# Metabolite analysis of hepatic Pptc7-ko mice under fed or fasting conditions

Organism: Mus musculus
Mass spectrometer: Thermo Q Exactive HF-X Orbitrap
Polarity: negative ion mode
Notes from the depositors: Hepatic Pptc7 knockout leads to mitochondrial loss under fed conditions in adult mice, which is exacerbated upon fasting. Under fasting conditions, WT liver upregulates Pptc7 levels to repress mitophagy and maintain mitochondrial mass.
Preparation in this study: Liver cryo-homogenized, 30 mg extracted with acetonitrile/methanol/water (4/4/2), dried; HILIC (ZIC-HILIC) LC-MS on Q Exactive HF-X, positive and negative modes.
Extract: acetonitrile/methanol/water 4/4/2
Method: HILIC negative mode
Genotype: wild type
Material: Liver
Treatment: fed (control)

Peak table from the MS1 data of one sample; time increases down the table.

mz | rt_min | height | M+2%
140.9853 | 0.32 | 5.3e5 | -
157.0050 | 0.33 | 6.7e5 | -
678.9778 | 0.35 | 6.6e5 | -
384.1816 | 0.36 | 4.4e6 | -
365.2670 | 0.36 | 7.4e5 | -
486.1917 | 0.36 | 6.6e5 | -
395.1665 | 0.36 | 6.4e5 | -
387.1561 | 0.36 | 5.4e5 | -
94.9796 | 0.37 | 3.1e6 | -
235.9532 | 0.37 | 3.0e6 | -
156.0004 | 0.37 | 2.4e6 | -
135.9700 | 0.37 | 2.2e6 | -
114.9352 | 0.37 | 2.0e6 | -
156.9977 | 0.37 | 1.7e6 | -
337.2359 | 0.37 | 9.8e5 | -
146.9075 | 0.37 | 7.1e5 | -
143.0202 | 0.37 | 5.2e5 | -
244.9078 | 0.38 | 3.0e6 | -
246.9049 | 0.38 | 2.4e6 | -
489.2777 | 0.38 | 1.2e6 | -
441.2030 | 0.38 | 1.0e6 | -
316.9237 | 0.38 | 8.3e5 | -
248.9021 | 0.38 | 7.5e5 | -
301.1114 | 0.38 | 5.7e5 | -
545.0474 | 0.38 | 5.6e5 | -
317.1392 | 0.39 | 1.5e6 | -
285.1165 | 0.40 | 3.2e6 | -
417.0223 | 0.40 | 6.6e5 | -
344.0486 | 0.41 | 4.0e6 | -
407.2472 | 0.41 | 2.7e6 | -
421.2266 | 0.41 | 2.5e6 | -
404.0522 | 0.41 | 1.5e6 | -
420.0471 | 0.41 | 7.0e5 | -
353.0099 | 0.41 | 5.9e5 | -
349.2415 | 0.42 | 1.5e6 | -
287.9941 | 0.42 | 9.6e5 | -
278.0667 | 0.42 | 9.4e5 | -
423.0544 | 0.42 | 5.5e5 | -
229.0537 | 0.43 | 2.5e6 | -
375.1828 | 0.43 | 2.1e6 | -
404.0696 | 0.43 | 1.8e6 | -
269.1391 | 0.43 | 1.3e6 | -
365.2363 | 0.43 | 1.1e6 | -
307.1946 | 0.43 | 9.1e5 | -
265.4243 | 0.44 | 4.4e6 | -
204.0879 | 0.44 | 3.9e6 | -
493.3357 | 0.44 | 3.9e6 | -
365.0330 | 0.44 | 2.3e6 | -
323.1892 | 0.44 | 2.3e6 | -
330.0495 | 0.44 | 2.3e6 | -
477.2646 | 0.44 | 2.2e6 | -
391.1774 | 0.44 | 1.8e6 | -
461.2728 | 0.44 | 1.4e6 | -
259.1185 | 0.44 | 1.3e6 | -
277.0208 | 0.44 | 7.1e5 | -
171.1382 | 0.44 | 6.2e5 | -
479.2818 | 0.44 | 4.3e6 | 53
172.1334 | 0.44 | 4.0e6 | -
464.2679 | 0.44 | 3.6e6 | -
435.2040 | 0.44 | 1.8e6 | -
367.2155 | 0.44 | 1.7e6 | -
251.1320 | 0.44 | 1.5e6 | -
349.1685 | 0.44 | 1.0e6 | -
523.2731 | 0.44 | 5.9e5 | -
469.2838 | 0.45 | 4.4e6 | -
275.0052 | 0.45 | 3.1e6 | -
395.2111 | 0.45 | 1.8e6 | -
307.1579 | 0.45 | 1.7e6 | -
423.2417 | 0.45 | 8.2e5 | -
315.1270 | 0.45 | 6.9e5 | -
481.2993 | 0.46 | 4.7e6 | -
209.0848 | 0.46 | 4.3e6 | -
276.0003 | 0.46 | 3.3e6 | -
349.2051 | 0.46 | 3.0e6 | -
240.0586 | 0.46 | 2.1e6 | -
393.1717 | 0.46 | 2.1e6 | -
463.1641 | 0.46 | 1.7e6 | -
315.0752 | 0.46 | 1.0e6 | -
616.4615 | 0.47 | 4.7e6 | -
443.2470 | 0.47 | 4.5e6 | -
91.0210 | 0.47 | 3.2e6 | -
495.2769 | 0.47 | 3.0e6 | -
294.0649 | 0.47 | 2.9e6 | -
273.0438 | 0.47 | 2.1e6 | -
506.2905 | 0.47 | 2.1e6 | -
149.0086 | 0.47 | 1.7e6 | -
307.9348 | 0.47 | 1.3e6 | -
183.0107 | 0.47 | 1.2e6 | -
360.0074 | 0.47 | 1.0e6 | -
217.8777 | 0.47 | 7.0e5 | -
93.0003 | 0.47 | 6.9e5 | -
466.2841 | 0.48 | 4.2e6 | -
403.2642 | 0.48 | 3.6e6 | -
379.2155 | 0.48 | 3.1e6 | -
653.4058 | 0.48 | 3.0e6 | -
499.3103 | 0.48 | 2.8e6 | -
84.9501 | 0.48 | 2.8e6 | -
446.2580 | 0.48 | 2.8e6 | -
176.0201 | 0.48 | 2.6e6 | -
380.2101 | 0.48 | 2.3e6 | -
